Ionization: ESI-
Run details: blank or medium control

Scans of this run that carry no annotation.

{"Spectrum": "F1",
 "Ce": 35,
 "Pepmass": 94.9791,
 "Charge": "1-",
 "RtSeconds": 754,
 "ms2": [[76.969,1.00],[94.979,0.68]]}

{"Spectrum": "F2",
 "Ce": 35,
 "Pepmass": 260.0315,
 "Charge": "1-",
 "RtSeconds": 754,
 "ms2": [[190.014,1.00],[217.026,0.37]]}

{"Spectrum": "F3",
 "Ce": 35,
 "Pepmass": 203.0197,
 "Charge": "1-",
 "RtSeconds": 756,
 "ms2": [[77.013,0.25],[105.008,0.12],[121.003,0.31],[133.003,0.33],[148.998,0.22],[176.009,1.00]]}

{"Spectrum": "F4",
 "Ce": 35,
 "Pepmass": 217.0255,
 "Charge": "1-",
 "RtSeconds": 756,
 "ms2": [[190.015,1.00],[217.026,0.23]]}

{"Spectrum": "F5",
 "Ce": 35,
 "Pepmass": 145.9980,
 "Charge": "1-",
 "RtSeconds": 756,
 "ms2": [[65.997,1.00],[102.008,0.09],[145.998,0.42]]}

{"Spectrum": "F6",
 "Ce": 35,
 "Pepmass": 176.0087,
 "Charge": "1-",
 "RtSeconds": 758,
 "ms2": [[65.997,0.03],[77.013,0.45],[90.008,0.03],[105.008,0.05],[121.003,0.75],[133.003,0.06],[148.998,0.25],[176.009,1.00]]}

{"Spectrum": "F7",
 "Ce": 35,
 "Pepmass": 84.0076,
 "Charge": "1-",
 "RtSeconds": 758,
 "ms2": [[53.910,0.33],[59.263,0.41],[61.654,0.34],[64.671,0.34],[69.783,0.37],[73.009,0.43],[76.606,0.38],[84.008,1.00]]}

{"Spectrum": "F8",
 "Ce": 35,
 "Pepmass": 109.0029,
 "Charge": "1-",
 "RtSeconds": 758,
 "ms2": [[65.013,0.56],[65.997,1.00],[81.992,0.10],[109.003,0.20]]}

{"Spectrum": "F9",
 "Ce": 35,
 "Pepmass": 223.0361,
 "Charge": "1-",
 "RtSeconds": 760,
 "ms2": [[126.008,0.08],[153.019,0.34],[168.030,0.06],[180.030,1.00],[206.009,0.28],[223.036,0.22]]}

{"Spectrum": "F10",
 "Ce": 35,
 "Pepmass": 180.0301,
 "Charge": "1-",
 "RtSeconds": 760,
 "ms2": [[65.013,0.03],[65.997,0.02],[66.010,0.01],[66.016,0.02],[67.000,0.01],[93.008,0.01],[109.003,0.02],[109.022,0.01],[110.006,0.02],[110.034,0.01],[126.008,0.09],[136.014,0.01],[136.998,0.01],[137.018,0.02],[153.019,0.03],[180.030,1.00]]}

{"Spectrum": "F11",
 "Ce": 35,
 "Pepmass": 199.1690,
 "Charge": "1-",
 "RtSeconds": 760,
 "ms2": [[101.013,0.04],[102.008,0.05],[117.008,0.05],[126.008,0.09],[128.023,0.02],[131.035,0.02],[144.019,0.02],[145.014,0.02],[154.003,0.09],[155.106,0.03],[156.031,0.02],[171.006,0.02],[172.012,0.05],[172.025,0.03],[173.010,0.05],[181.998,0.44],[183.001,0.04],[199.169,1.00]]}

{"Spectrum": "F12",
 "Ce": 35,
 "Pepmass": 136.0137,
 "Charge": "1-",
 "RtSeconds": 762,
 "ms2": [[65.013,0.50],[65.997,0.86],[93.008,0.10],[109.003,0.08],[109.940,0.40],[136.014,1.00]]}

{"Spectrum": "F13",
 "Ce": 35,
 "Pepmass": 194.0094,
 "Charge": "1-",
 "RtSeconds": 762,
 "ms2": [[65.997,1.00],[102.008,0.43],[194.009,0.73]]}

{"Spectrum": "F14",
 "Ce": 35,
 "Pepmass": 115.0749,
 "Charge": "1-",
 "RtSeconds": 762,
 "ms2": [[59.012,0.05],[71.012,0.03],[71.049,0.35],[72.044,0.03],[74.023,0.03],[74.992,0.03],[87.055,0.02],[89.013,0.03],[97.028,0.05],[98.023,0.02],[115.075,1.00]]}

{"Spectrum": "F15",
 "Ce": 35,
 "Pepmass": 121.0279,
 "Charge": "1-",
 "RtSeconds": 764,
 "ms2": [[65.997,0.24],[93.033,0.04],[94.028,0.05],[94.992,0.12],[121.028,1.00]]}

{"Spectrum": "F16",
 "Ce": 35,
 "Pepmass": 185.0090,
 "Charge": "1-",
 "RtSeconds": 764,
 "ms2": [[60.992,0.03],[65.013,0.36],[65.997,0.16],[102.008,0.24],[109.940,0.03],[114.008,0.23],[130.003,0.10],[135.943,0.60],[141.019,0.09],[141.091,0.07],[142.003,0.06],[157.014,0.03],[157.998,0.34],[185.009,1.00]]}

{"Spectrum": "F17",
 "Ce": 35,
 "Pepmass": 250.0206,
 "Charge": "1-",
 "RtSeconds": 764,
 "ms2": [[93.008,0.08],[108.019,0.05],[109.003,0.19],[133.998,0.05],[136.014,0.06],[136.998,0.08],[152.009,0.04],[166.053,0.10],[180.004,1.00],[180.029,0.36],[206.009,0.06],[207.014,0.12],[207.041,0.05],[222.052,0.05]]}

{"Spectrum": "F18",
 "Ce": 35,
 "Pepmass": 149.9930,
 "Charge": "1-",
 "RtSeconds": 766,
 "ms2": [[97.987,0.04],[106.003,0.77],[107.006,0.03],[121.998,0.14],[149.993,1.00]]}

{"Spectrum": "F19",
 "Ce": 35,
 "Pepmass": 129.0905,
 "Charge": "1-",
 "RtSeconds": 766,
 "ms2": [[57.033,0.04],[58.028,0.03],[59.012,0.16],[65.997,0.04],[73.028,0.01],[83.049,0.07],[85.028,0.04],[85.064,0.12],[86.060,0.03],[87.055,0.01],[88.039,0.11],[100.003,0.01],[100.987,0.02],[101.023,0.01],[101.071,0.02],[111.043,0.10],[112.039,0.03],[129.091,1.00]]}

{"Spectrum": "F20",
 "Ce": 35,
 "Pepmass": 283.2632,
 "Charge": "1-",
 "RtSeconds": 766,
 "ms2": [[135.943,0.01],[166.054,0.01],[184.935,0.01],[190.014,0.01],[192.927,0.01],[228.031,0.01],[229.024,0.01],[256.037,0.07],[283.263,1.00]]}

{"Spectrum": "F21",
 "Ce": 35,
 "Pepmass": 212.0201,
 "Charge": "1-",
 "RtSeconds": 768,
 "ms2": [[88.005,0.05],[114.008,0.07],[139.016,0.18],[142.003,0.04],[169.014,0.08],[185.009,1.00],[212.020,0.43]]}

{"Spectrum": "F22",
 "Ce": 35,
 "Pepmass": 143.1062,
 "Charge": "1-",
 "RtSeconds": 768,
 "ms2": [[59.012,0.01],[71.012,0.01],[71.049,0.02],[73.028,0.03],[76.990,0.01],[83.049,0.03],[89.013,0.03],[97.064,0.02],[99.044,0.09],[99.080,0.05],[99.924,0.04],[100.003,0.07],[100.075,0.01],[110.939,0.01],[115.039,0.01],[116.024,0.01],[125.059,0.04],[143.106,1.00]]}

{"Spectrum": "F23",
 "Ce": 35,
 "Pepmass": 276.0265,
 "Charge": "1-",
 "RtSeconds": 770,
 "ms2": [[178.013,0.04],[180.030,0.07],[190.014,0.14],[205.025,0.14],[206.010,1.00],[249.016,0.04],[276.027,0.09]]}

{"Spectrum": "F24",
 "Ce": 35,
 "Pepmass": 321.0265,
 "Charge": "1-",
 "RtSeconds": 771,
 "ms2": [[165.019,1.00],[190.014,0.06],[266.021,0.12],[293.032,0.13]]}

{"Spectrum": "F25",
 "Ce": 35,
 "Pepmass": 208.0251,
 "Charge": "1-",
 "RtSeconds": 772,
 "ms2": [[126.008,0.06],[153.019,0.18],[165.019,0.05],[179.022,0.27],[180.030,0.19],[181.014,0.02],[206.009,0.03],[208.025,1.00]]}

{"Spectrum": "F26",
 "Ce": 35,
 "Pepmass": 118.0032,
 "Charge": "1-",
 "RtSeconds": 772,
 "ms2": [[65.997,0.08],[74.031,0.01],[118.003,1.00]]}

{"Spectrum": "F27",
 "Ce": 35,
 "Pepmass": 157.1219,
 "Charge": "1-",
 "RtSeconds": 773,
 "ms2": [[90.970,0.05],[102.008,0.24],[113.059,0.03],[113.096,0.01],[130.003,0.07],[157.122,1.00]]}

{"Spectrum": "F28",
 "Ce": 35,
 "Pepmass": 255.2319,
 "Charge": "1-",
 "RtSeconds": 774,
 "ms2": [[254.918,0.01],[255.232,1.00],[255.287,0.01]]}

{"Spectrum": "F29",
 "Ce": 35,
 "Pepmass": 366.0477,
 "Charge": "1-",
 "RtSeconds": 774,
 "ms2": [[165.019,0.05],[180.030,1.00],[190.014,0.12],[205.025,0.18],[206.010,0.09],[246.052,0.08],[268.036,0.04],[278.021,0.04],[295.047,0.78],[305.032,0.04],[321.027,0.08],[322.059,0.26],[323.042,0.31],[339.038,0.04],[349.021,0.23],[366.048,0.93]]}

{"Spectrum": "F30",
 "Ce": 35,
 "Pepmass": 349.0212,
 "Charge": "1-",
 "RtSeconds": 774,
 "ms2": [[157.014,0.06],[165.019,1.00],[190.014,0.08],[206.009,0.05],[266.021,0.11],[293.032,0.13],[294.016,0.23],[321.026,0.10],[349.021,0.29]]}

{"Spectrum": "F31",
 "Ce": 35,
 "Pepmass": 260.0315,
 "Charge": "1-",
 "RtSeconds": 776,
 "ms2": [[190.014,1.00],[217.026,0.37]]}

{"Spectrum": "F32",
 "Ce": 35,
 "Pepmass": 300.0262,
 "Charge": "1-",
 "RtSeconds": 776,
 "ms2": [[65.997,0.04],[72.992,0.05],[93.008,0.07],[125.999,0.05],[135.944,0.12],[165.019,0.61],[180.030,0.25],[190.014,1.00],[202.014,0.06],[203.976,0.07],[205.026,0.04],[206.009,0.70],[207.018,0.20],[217.025,0.08],[245.020,0.16],[272.033,0.18],[273.015,0.57],[300.026,0.49]]}

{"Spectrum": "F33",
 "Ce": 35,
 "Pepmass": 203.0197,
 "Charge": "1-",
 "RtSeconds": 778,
 "ms2": [[77.013,0.22],[89.013,0.05],[105.008,0.12],[121.003,0.29],[133.003,0.35],[148.998,0.23],[160.014,0.06],[176.009,1.00]]}

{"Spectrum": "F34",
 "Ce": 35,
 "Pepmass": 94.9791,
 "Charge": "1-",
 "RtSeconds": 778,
 "ms2": [[76.969,1.00],[94.979,0.68]]}

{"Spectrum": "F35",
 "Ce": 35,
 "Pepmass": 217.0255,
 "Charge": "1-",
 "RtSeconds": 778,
 "ms2": [[190.014,1.00],[217.026,0.24]]}

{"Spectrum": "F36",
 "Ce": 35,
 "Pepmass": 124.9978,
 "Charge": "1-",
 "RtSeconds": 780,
 "ms2": [[81.008,0.01],[112.889,0.01],[124.998,1.00]]}

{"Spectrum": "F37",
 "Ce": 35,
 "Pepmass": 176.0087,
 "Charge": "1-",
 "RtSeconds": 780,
 "ms2": [[65.997,0.08],[77.013,0.48],[90.008,0.10],[105.008,0.07],[121.003,0.72],[133.003,0.06],[148.998,0.31],[149.982,0.05],[167.993,0.04],[176.009,1.00]]}

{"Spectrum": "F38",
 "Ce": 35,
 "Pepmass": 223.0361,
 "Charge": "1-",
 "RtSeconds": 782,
 "ms2": [[126.008,0.08],[153.019,0.36],[168.030,0.06],[180.030,1.00],[206.010,0.29],[223.036,0.22]]}

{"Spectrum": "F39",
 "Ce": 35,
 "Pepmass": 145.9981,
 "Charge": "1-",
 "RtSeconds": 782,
 "ms2": [[65.997,1.00],[102.008,0.07],[145.998,0.44]]}

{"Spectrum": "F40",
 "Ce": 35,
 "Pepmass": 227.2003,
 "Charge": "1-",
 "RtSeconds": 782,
 "ms2": [[65.997,0.02],[101.928,0.03],[102.008,0.05],[128.024,0.04],[128.939,0.05],[135.029,0.03],[137.939,0.03],[156.020,0.02],[156.030,0.04],[157.998,0.05],[172.014,0.08],[183.030,0.06],[184.027,0.04],[198.017,0.05],[199.024,0.05],[200.007,0.05],[201.005,0.07],[227.201,1.00]]}

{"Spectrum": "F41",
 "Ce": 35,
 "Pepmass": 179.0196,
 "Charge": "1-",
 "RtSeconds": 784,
 "ms2": [[65.013,1.00],[65.997,0.56],[93.008,0.04],[108.019,0.20],[109.003,0.82],[136.014,0.48],[152.009,0.05],[161.993,0.04],[179.022,0.10]]}

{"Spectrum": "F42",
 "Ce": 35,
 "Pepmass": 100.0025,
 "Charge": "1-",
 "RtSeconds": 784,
 "ms2": [[56.994,0.03],[58.028,0.03],[60.992,0.03],[72.992,0.57],[82.028,0.03],[100.003,1.00]]}

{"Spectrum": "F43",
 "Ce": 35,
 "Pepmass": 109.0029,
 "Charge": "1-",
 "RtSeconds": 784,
 "ms2": [[65.013,0.63],[65.997,1.00],[81.044,0.05],[81.992,0.10],[109.003,0.20]]}

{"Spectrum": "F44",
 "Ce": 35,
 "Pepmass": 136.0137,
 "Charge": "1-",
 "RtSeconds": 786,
 "ms2": [[65.013,0.44],[65.997,0.86],[93.008,0.12],[109.003,0.07],[109.941,0.27],[136.014,1.00]]}

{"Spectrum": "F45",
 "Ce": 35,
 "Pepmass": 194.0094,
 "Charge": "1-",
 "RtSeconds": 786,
 "ms2": [[65.997,1.00],[102.008,0.44],[194.009,0.78]]}

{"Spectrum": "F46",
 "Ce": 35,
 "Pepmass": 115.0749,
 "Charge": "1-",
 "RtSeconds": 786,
 "ms2": [[59.012,0.06],[71.012,0.02],[71.049,0.35],[72.044,0.03],[72.052,0.02],[73.039,0.01],[74.023,0.03],[74.992,0.03],[89.013,0.02],[97.028,0.04],[98.023,0.02],[115.075,1.00]]}

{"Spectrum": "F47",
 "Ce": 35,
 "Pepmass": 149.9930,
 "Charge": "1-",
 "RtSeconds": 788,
 "ms2": [[97.987,0.03],[106.003,0.69],[121.998,0.15],[149.993,1.00]]}

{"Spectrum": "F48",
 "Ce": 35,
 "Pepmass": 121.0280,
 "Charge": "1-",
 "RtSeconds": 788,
 "ms2": [[65.997,0.23],[79.956,0.01],[93.033,0.04],[94.028,0.07],[94.992,0.12],[121.028,1.00]]}

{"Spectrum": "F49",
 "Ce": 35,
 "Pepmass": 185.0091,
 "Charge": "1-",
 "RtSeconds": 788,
 "ms2": [[60.992,0.03],[65.013,0.35],[65.997,0.20],[102.008,0.25],[109.940,0.03],[114.008,0.25],[130.003,0.09],[135.944,0.48],[141.019,0.09],[141.091,0.07],[142.004,0.08],[157.014,0.03],[157.998,0.35],[185.009,1.00]]}

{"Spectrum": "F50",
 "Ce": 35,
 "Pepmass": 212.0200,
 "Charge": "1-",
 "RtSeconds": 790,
 "ms2": [[65.997,0.04],[88.005,0.05],[114.008,0.07],[118.003,0.04],[139.016,0.17],[142.003,0.05],[169.014,0.07],[185.009,1.00],[212.020,0.45]]}

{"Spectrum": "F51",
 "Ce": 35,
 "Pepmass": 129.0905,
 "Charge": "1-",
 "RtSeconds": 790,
 "ms2": [[57.033,0.03],[58.028,0.02],[59.012,0.15],[65.997,0.03],[69.033,0.01],[71.012,0.02],[73.028,0.02],[83.049,0.05],[85.028,0.03],[85.064,0.11],[86.060,0.03],[87.055,0.01],[88.039,0.10],[101.070,0.02],[110.939,0.01],[111.044,0.08],[112.039,0.03],[129.091,1.00]]}

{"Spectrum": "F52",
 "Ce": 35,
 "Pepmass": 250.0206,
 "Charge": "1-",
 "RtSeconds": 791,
 "ms2": [[93.008,0.09],[108.019,0.04],[109.003,0.17],[133.998,0.05],[136.014,0.05],[136.998,0.09],[166.053,0.14],[180.004,1.00],[180.029,0.37],[196.025,0.04],[206.009,0.08],[207.015,0.12],[207.041,0.06],[222.052,0.07]]}

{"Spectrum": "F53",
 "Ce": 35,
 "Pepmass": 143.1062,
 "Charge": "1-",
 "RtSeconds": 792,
 "ms2": [[59.012,0.02],[71.012,0.01],[71.049,0.01],[73.028,0.03],[74.023,0.01],[83.049,0.02],[89.013,0.02],[97.064,0.01],[99.044,0.08],[99.080,0.04],[99.924,0.07],[100.003,0.05],[100.075,0.01],[110.938,0.01],[115.038,0.01],[116.024,0.01],[125.059,0.02],[143.106,1.00]]}

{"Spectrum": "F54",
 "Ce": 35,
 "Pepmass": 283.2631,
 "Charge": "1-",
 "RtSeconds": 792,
 "ms2": [[135.943,0.01],[166.053,0.01],[185.009,0.01],[190.014,0.02],[217.026,0.01],[229.026,0.01],[239.202,0.01],[256.037,0.07],[283.263,1.00]]}

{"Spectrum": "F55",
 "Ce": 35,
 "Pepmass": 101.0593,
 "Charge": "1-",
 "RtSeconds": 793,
 "ms2": [[56.994,0.08],[58.028,0.02],[60.008,0.03],[60.992,0.36],[73.995,0.02],[101.059,1.00]]}

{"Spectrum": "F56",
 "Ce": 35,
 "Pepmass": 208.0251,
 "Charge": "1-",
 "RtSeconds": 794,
 "ms2": [[126.008,0.05],[153.019,0.18],[165.019,0.05],[179.022,0.29],[180.030,0.20],[181.015,0.02],[190.015,0.01],[206.009,0.03],[208.025,1.00]]}

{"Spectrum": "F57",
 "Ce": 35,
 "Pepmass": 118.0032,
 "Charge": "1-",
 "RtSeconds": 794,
 "ms2": [[65.997,0.08],[73.028,0.01],[74.031,0.01],[94.992,0.02],[106.848,0.01],[118.003,1.00]]}

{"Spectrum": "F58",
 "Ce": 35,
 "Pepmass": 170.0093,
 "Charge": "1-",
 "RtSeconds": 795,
 "ms2": [[65.997,0.48],[83.024,0.12],[89.013,0.11],[96.959,0.27],[100.987,0.15],[116.024,0.17],[118.003,0.40],[124.003,0.09],[126.099,0.20],[127.075,0.37],[127.111,0.16],[128.012,0.09],[142.122,0.76],[142.964,0.28],[144.019,1.00],[152.106,0.19],[153.091,0.23],[170.010,0.54]]}

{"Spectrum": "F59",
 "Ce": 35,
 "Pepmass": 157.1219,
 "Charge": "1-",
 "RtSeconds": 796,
 "ms2": [[90.970,0.05],[102.008,0.23],[113.059,0.03],[113.096,0.01],[130.003,0.07],[157.122,1.00]]}

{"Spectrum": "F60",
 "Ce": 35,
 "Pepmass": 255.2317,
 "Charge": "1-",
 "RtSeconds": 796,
 "ms2": [[254.919,0.01],[255.232,1.00],[255.288,0.01]]}

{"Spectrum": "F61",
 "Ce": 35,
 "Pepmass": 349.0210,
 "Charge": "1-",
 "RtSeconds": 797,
 "ms2": [[157.014,0.06],[165.019,1.00],[190.014,0.07],[206.009,0.05],[266.021,0.10],[293.032,0.14],[294.015,0.22],[321.026,0.11],[349.020,0.28]]}

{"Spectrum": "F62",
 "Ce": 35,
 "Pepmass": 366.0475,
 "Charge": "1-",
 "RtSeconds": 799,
 "ms2": [[165.019,0.05],[180.030,1.00],[190.014,0.11],[205.025,0.19],[206.009,0.08],[246.052,0.08],[268.036,0.05],[278.022,0.04],[295.047,0.78],[305.032,0.04],[321.027,0.07],[322.059,0.28],[323.042,0.29],[349.022,0.26],[366.048,0.91]]}

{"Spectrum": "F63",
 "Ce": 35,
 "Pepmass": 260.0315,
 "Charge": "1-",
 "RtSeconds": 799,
 "ms2": [[190.014,1.00],[217.026,0.40]]}

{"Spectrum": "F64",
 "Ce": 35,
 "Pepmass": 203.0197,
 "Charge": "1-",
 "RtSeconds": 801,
 "ms2": [[77.013,0.23],[105.008,0.12],[121.003,0.32],[133.003,0.36],[148.998,0.23],[176.009,1.00]]}

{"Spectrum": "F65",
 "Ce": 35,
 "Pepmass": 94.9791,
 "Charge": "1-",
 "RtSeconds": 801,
 "ms2": [[76.969,1.00],[94.979,0.70]]}

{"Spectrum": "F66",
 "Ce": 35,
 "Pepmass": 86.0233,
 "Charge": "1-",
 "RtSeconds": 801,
 "ms2": [[59.013,0.02],[65.493,0.01],[86.023,1.00]]}

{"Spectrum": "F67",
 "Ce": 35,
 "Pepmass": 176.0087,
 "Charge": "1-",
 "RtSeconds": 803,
 "ms2": [[65.997,0.03],[77.013,0.46],[90.008,0.04],[105.008,0.07],[121.003,0.76],[133.003,0.05],[148.998,0.26],[176.009,1.00]]}

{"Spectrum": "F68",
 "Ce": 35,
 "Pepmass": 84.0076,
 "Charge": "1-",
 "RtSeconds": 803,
 "ms2": [[52.909,0.56],[57.064,0.59],[58.233,0.50],[66.194,0.50],[70.261,0.49],[77.664,0.50],[84.007,1.00]]}

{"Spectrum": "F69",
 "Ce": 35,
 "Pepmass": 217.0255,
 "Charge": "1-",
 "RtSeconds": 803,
 "ms2": [[190.014,1.00],[217.026,0.25]]}

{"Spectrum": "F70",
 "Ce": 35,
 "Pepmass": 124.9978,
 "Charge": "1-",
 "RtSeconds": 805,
 "ms2": [[62.919,0.01],[68.068,0.01],[81.008,0.01],[124.998,1.00]]}

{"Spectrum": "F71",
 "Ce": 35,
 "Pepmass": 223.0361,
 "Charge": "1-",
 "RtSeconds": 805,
 "ms2": [[126.008,0.08],[153.019,0.35],[168.030,0.06],[180.030,1.00],[206.009,0.26],[223.036,0.24]]}

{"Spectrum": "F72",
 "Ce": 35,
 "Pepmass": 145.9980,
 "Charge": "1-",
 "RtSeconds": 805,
 "ms2": [[65.997,1.00],[102.008,0.09],[145.998,0.49]]}

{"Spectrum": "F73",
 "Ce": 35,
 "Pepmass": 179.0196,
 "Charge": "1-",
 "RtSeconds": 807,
 "ms2": [[65.013,1.00],[65.997,0.53],[93.008,0.05],[108.019,0.19],[109.003,0.83],[136.014,0.50],[152.008,0.05],[179.022,0.09]]}

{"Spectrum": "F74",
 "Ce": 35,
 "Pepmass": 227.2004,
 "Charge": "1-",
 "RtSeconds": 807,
 "ms2": [[102.008,0.03],[128.024,0.03],[128.939,0.02],[135.029,0.02],[156.019,0.02],[156.030,0.03],[157.014,0.03],[157.998,0.02],[172.014,0.08],[172.997,0.02],[183.029,0.05],[184.027,0.04],[198.017,0.06],[199.024,0.04],[200.008,0.03],[201.004,0.08],[209.008,0.02],[227.201,1.00]]}
